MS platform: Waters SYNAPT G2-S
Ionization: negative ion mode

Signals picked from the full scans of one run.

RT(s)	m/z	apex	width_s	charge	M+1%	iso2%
571	394.889	1.0e3	65	-	-	-
571	258.915	9.3e2	52	-	-	-
571	294.829	4.8e2	81	-	-	-
571	396.890	4.8e2	81	-	-	-
571	656.881	3.2e2	97	-	-	-
571	578.866	3.1e2	107	-	-	-
571	285.243	3.0e2	48	-	-	-
571	316.873	2.8e2	53	-	-	-
571	600.776	2.5e2	28	-	-	-
571	121.029	2.2e2	40	-	-	-
571	243.059	2.2e2	52	-	-	-
574	117.929	1.9e3	68	-	-	-
574	431.191	1.3e3	56	-	-	-
574	216.853	9.5e2	36	-	-	-
574	256.846	7.1e2	45	-	-	-
574	377.271	6.4e2	65	-	-	-
574	102.949	5.2e2	71	-	-	-
574	165.978	4.4e2	48	-	-	-
574	184.916	3.5e2	92	-	-	-
574	180.899	3.3e2	65	-	-	-
574	416.806	3.1e2	25	-	-	-
574	620.761	2.9e2	28	-	-	-
574	144.045	2.7e2	84	-	-	-
574	430.803	2.5e2	36	-	-	-
574	384.859	2.3e2	28	-	-	-
578	114.934	9.3e2	56	-	-	-
578	118.927	8.5e2	73	-	-	-
578	410.862	7.4e2	65	-	-	-
578	222.840	7.2e2	73	-	-	-
578	195.051	5.1e2	53	-	-	-
578	266.150	4.5e2	155	-	-	-
578	834.755	3.7e2	40	-	-	-
578	698.771	3.6e2	40	-	-	-
578	217.853	3.5e2	43	-	-	-
578	400.831	3.2e2	43	-	-	-
578	682.808	3.0e2	73	-	-	-
578	254.927	2.8e2	53	-	-	-
578	191.054	2.8e2	43	-	-	-
578	212.001	2.4e2	23	-	-	-
578	688.742	2.4e2	23	-	-	-
578	275.024	2.0e2	32	-	-	-
578	764.753	1.6e2	36	-	-	-
583	274.884	1.7e3	68	-	-	-
583	102.957	1.5e3	124	-	-	-
583	104.954	8.1e2	84	-	-	-
583	308.915	5.6e2	76	-	-	-
583	176.895	4.9e2	97	-	-	-
583	614.820	4.6e2	60	-	-	-
583	766.768	3.5e2	45	-	-	-
583	510.790	3.0e2	28	-	-	-
583	704.721	2.7e2	25	-	-	-
583	664.825	2.7e2	36	-	-	-
583	300.809	2.7e2	32	-	-	-
583	198.864	2.5e2	109	-	-	-
583	186.939	1.8e2	71	-	-	-
583	842.789	1.6e2	25	-	-	-
586	306.918	1.6e3	176	-	-	-
586	358.844	7.1e2	68	-	-	-
586	426.831	6.0e2	93	-	-	-
586	332.843	4.5e2	32	-	-	-
586	102.932	4.5e2	25	-	-	-
586	714.763	4.2e2	35	-	-	-
586	562.806	3.8e2	65	-	-	-
586	154.947	3.8e2	53	-	-	-
586	196.870	3.6e2	25	-	-	-
586	756.738	3.6e2	43	-	-	-
586	239.835	3.6e2	32	-	-	-
586	730.812	3.5e2	71	-	-	-
586	630.794	3.4e2	65	-	-	-
586	782.733	3.3e2	41	-	-	-
586	596.837	3.1e2	23	-	-	-
586	378.273	2.8e2	32	-	-	-
586	824.718	2.7e2	49	-	-	-
586	772.706	2.3e2	65	-	-	-
586	594.756	2.2e2	32	-	-	-
586	748.707	1.8e2	21	-	-	-
591	238.835	1.2e3	64	-	-	-
591	342.872	1.2e3	61	-	-	-
591	306.822	1.0e3	48	1	29	-
591	170.944	5.7e2	81	-	-	-
591	746.784	4.8e2	68	-	-	-
591	740.845	4.3e2	52	-	-	-
591	199.850	4.0e2	88	-	-	-
591	798.715	3.7e2	72	-	-	-
591	494.813	3.3e2	41	-	-	-
591	318.951	3.2e2	73	-	-	-
591	195.906	3.1e2	56	-	-	-
591	824.809	2.9e2	40	-	-	-
591	171.947	2.8e2	76	-	-	-
591	830.672	2.4e2	36	-	-	-
591	230.899	2.2e2	76	-	-	-
591	318.872	2.0e2	60	-	-	-
591	752.700	1.9e2	16	-	-	-
594	206.897	1.0e3	73	-	-	-
594	510.878	5.1e2	76	-	-	-
594	432.191	5.1e2	56	-	-	-
594	730.727	4.7e2	41	-	-	-
594	698.783	3.7e2	48	-	-	-
594	191.020	3.5e2	76	-	-	-
594	460.864	3.4e2	23	-	-	-
594	146.923	3.4e2	137	-	-	-
594	442.805	3.3e2	43	-	-	-
594	138.909	3.2e2	52	-	-	-
594	416.802	3.0e2	23	-	-	-
594	794.711	2.9e2	56	-	-	-
594	738.758	2.7e2	52	-	-	-
594	228.902	2.5e2	171	-	-	-
594	720.699	2.0e2	16	-	-	-
594	491.357	1.7e2	32	-	-	-
594	538.882	1.6e2	36	-	-	-
599	240.928	6.9e2	88	-	-	-
599	442.892	5.8e2	56	-	-	-
599	433.189	4.5e2	69	-	-	-
599	272.884	4.3e2	43	-	-	-
599	275.885	3.9e2	48	-	-	-
599	714.751	3.7e2	53	-	-	-
599	804.748	3.4e2	41	-	-	-
599	328.809	3.3e2	68	-	-	-
599	390.783	3.2e2	45	-	-	-
599	748.784	3.0e2	36	-	-	-
599	646.768	3.0e2	48	-	-	-
599	238.814	2.9e2	32	-	-	-
599	376.902	2.9e2	52	-	-	-
599	840.696	2.8e2	53	-	-	-
602	410.858	8.2e2	68	-	-	-
602	290.858	5.5e2	84	-	-	-
602	688.836	4.2e2	33	-	-	-
602	546.837	3.9e2	40	-	-	-
602	264.856	3.4e2	61	-	-	-
602	312.835	3.4e2	96	-	-	-
602	782.743	3.3e2	76	-	-	-
602	746.795	3.2e2	16	-	-	-
602	348.817	2.7e2	40	-	-	-
602	223.841	2.6e2	73	-	-	-
602	526.760	2.6e2	32	-	-	-
602	254.808	2.4e2	35	-	-	-
602	800.801	2.3e2	40	-	-	-
602	652.778	2.3e2	61	-	-	-
606	494.820	6.1e2	43	-	-	-
606	374.820	4.5e2	12	-	-	-
606	696.771	3.5e2	72	-	-	-
606	478.845	3.4e2	137	-	-	-
606	343.873	2.5e2	48	-	-	-
611	200.858	1.9e3	72	-	-	-
611	710.745	5.4e2	45	-	-	-
611	662.735	3.2e2	45	-	-	-
611	392.876	3.1e2	81	-	-	-
611	183.013	3.0e2	188	-	-	-
611	250.964	2.3e2	28	-	-	-
614	244.975	4.2e2	40	-	-	-
619	178.051	1.3e3	260	-	-	-
619	128.929	6.1e2	56	-	-	-
619	500.847	5.7e2	36	-	-	-
619	407.187	5.4e2	44	-	-	-
619	348.883	4.4e2	52	-	-	-
619	662.826	3.5e2	76	-	-	-
619	578.779	3.4e2	80	-	-	-
619	236.961	3.2e2	64	-	-	-
619	402.905	2.7e2	32	-	-	-
619	752.728	2.6e2	61	-	-	-
619	810.688	2.4e2	41	-	-	-
619	654.791	2.3e2	69	-	-	-
619	272.889	2.3e2	25	-	-	-
619	510.786	1.9e2	41	-	-	-
619	135.030	1.7e2	44	-	-	-
619	196.869	1.3e2	20	-	-	-
622	212.910	5.5e2	132	-	-	-
622	201.859	5.0e2	64	-	-	-
622	554.855	3.9e2	43	-	-	-
622	778.730	3.4e2	53	-	-	-
622	510.793	2.9e2	59	-	-	-
622	768.774	2.1e2	36	-	-	-
622	757.817	1.4e2	68	-	-	-
627	307.194	2.2e3	36	-	-	-
627	588.895	6.3e2	44	-	-	-
627	280.897	4.1e2	44	-	-	-
627	804.726	3.2e2	53	-	-	-
627	528.850	3.0e2	43	-	-	-
627	173.081	2.3e2	40	-	-	-
627	385.938	2.0e2	77	-	-	-
627	197.990	1.8e2	33	-	-	-
627	221.953	1.4e2	41	-	-	-
630	672.855	7.0e2	84	-	-	-
630	526.852	6.6e2	89	-	-	-
630	369.172	6.4e2	20	-	-	-
630	612.809	3.0e2	92	-	-	-
630	296.889	2.5e2	147	-	-	-
630	418.879	2.5e2	76	-	-	-
630	338.208	1.5e2	33	-	-	-
634	101.934	9.9e2	96	-	-	-
634	736.748	4.2e2	43	-	-	-
634	622.839	3.6e2	36	-	-	-
634	142.928	3.3e2	64	-	-	-
634	790.761	3.0e2	48	-	-	-
634	766.766	1.7e2	31	-	-	-
634	486.860	1.6e2	20	-	-	-
639	568.832	6.3e2	52	-	-	-
639	135.895	4.5e2	107	-	-	-
639	584.795	3.7e2	40	-	-	-
639	814.683	3.1e2	56	-	-	-
